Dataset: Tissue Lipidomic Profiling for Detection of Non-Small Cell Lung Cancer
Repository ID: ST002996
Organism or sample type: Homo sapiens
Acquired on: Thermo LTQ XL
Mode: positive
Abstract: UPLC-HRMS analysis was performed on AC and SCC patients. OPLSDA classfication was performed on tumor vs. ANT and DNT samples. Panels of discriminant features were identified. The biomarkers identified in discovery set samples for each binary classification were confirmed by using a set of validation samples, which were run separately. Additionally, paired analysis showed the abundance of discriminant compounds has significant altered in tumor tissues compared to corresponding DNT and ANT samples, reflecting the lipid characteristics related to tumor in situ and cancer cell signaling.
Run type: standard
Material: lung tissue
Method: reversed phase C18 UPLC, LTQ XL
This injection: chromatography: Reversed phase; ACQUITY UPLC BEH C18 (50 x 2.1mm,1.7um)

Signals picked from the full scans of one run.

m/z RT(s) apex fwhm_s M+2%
620.5584 1044 2.5e5 14 -
139.1229 1044 2.3e5 9 -
503.4418 1044 2.2e5 44 -
151.1118 1044 1.9e5 23 -
766.5803 1044 1.8e5 15 -
392.2876 1045 3.4e5 16 -
139.0865 1045 2.5e5 33 -
520.3327 1045 2.2e5 56 -
210.1101 1045 2.2e5 8 -
722.5790 1045 2.0e5 26 -
117.1469 1045 1.7e5 9 -
253.1798 1045 1.6e5 9 -
227.2004 1046 2.4e5 39 -
307.1022 1046 2.3e5 12 -
336.3106 1046 2.3e5 9 -
451.3222 1046 2.2e5 17 -
790.5575 1047 2.0e5 9 -
570.4571 1048 2.5e5 28 -
211.1328 1048 2.2e5 37 -
371.3155 1048 2.2e5 16 -
242.2840 1048 1.7e5 8 -
780.6338 1048 1.7e5 10 -
416.3924 1049 2.5e5 24 -
686.2010 1049 2.4e5 34 -
180.1018 1049 2.3e5 34 -
992.9553 1051 2.1e5 8 -
312.2532 1052 2.6e5 23 -
111.0556 1052 2.6e5 13 -
326.2080 1052 2.4e5 15 -
169.0859 1052 1.9e5 7 -
259.0812 1052 1.8e5 8 -
382.3312 1052 1.7e5 12 -
369.3513 1053 2.1e5 8 -
956.8466 1053 1.8e5 8 -
294.2426 1054 2.7e5 16 -
200.2371 1054 2.3e5 8 -
184.1332 1054 2.0e5 10 -
146.0600 1055 2.6e5 16 -
658.4111 1055 2.6e5 41 -
269.2474 1055 1.9e5 12 -
237.1848 1056 2.7e5 9 -
256.2269 1056 2.4e5 43 -
262.2457 1056 2.3e5 20 -
235.1692 1056 1.8e5 15 -
331.3399 1058 2.6e5 13 -
458.4394 1058 2.1e5 9 -
198.1238 1058 2.0e5 7 -
166.0863 1058 1.9e5 21 -
311.2389 1058 1.5e5 8 -
329.3244 1059 2.6e5 39 -
928.8174 1059 2.5e5 8 -
194.1176 1059 2.2e5 27 -
503.4419 1059 2.0e5 5 -
300.2017 1059 1.9e5 28 -
150.0914 1059 1.9e5 15 -
338.2668 1060 2.6e5 71 -
700.5981 1060 2.2e5 21 -
183.1129 1060 1.9e5 9 -
430.4083 1061 2.5e5 58 -
259.0811 1061 2.4e5 7 -
163.1229 1061 2.3e5 15 -
179.1430 1061 1.5e5 12 -
846.7009 1062 2.3e5 12 -
522.2029 1062 2.0e5 12 -
850.7840 1062 1.9e5 20 -
451.3029 1062 1.7e5 7 -
257.2109 1063 2.3e5 14 -
166.0975 1063 2.3e5 8 -
556.4421 1063 2.2e5 21 -
739.6267 1063 2.1e5 17 -
612.5558 1063 2.0e5 10 -
360.1323 1065 2.6e5 30 -
202.0685 1065 2.5e5 8 -
210.1100 1065 2.1e5 8 -
117.1469 1065 1.8e5 10 -
227.1641 1065 1.6e5 9 -
308.2432 1066 2.8e5 24 -
183.1380 1066 2.0e5 9 -
299.2579 1067 2.4e5 27 -
417.1150 1067 2.0e5 7 -
163.1480 1067 1.7e5 12 -
523.6006 1068 2.5e5 20 -
165.0909 1068 1.9e5 10 -
307.1019 1069 2.6e5 10 -
150.1125 1069 1.7e5 10 -
485.4676 1070 2.3e5 7 -
239.2005 1070 2.0e5 13 -
518.4931 1072 2.1e5 15 -
194.1539 1073 2.0e5 6 -
